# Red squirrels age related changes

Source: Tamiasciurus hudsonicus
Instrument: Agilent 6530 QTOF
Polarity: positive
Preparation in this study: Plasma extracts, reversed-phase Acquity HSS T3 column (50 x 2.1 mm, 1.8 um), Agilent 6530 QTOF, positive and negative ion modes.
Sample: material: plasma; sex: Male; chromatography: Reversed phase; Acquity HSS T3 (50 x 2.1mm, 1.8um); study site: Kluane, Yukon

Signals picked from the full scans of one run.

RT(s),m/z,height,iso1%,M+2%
1331,399.219,1.3e4,24,-
1331,526.297,1.3e4,-,-
1331,377.238,1.2e4,-,-
1331,786.975,8.9e3,84,-
1331,789.978,5.8e3,50,-
1331,996.610,4.6e3,-,-
1331,765.965,4.2e3,-,-
1331,258.624,4.0e3,-,-
1331,269.247,3.9e3,-,-
1331,494.326,3.3e3,-,-
1331,795.965,3.1e3,94,-
1332,536.300,9.3e3,52,-
1332,774.978,8.1e3,90,-
1332,276.634,6.3e3,-,-
1332,506.304,5.5e3,-,-
1332,184.074,4.9e3,-,-
1332,762.978,4.8e3,96,-
1332,524.802,3.6e3,-,-
1332,834.595,3.5e3,-,-
1332,649.449,3.3e3,-,-
1332,783.965,3.0e3,-,-
1332,515.314,1.5e4,64,-
1332,668.411,7.7e3,37,-
1332,534.350,6.9e3,-,-
1332,297.149,5.4e3,-,-
1332,240.100,4.4e3,-,-
1332,275.634,3.8e3,-,-
1332,417.798,3.2e3,-,-
1333,690.401,5.3e3,41,-
1333,417.303,5.2e3,-,-
1333,580.307,3.4e3,-,-
1333,530.322,1.7e4,33,-
1333,323.256,1.6e4,18,-
1333,844.532,1.4e4,48,-
1333,454.294,1.2e4,38,-
1333,373.236,1.1e4,27,-
1333,868.535,7.6e3,51,-
1333,718.428,7.6e3,48,-
1333,463.304,7.3e3,-,-
1333,830.550,5.2e3,69,-
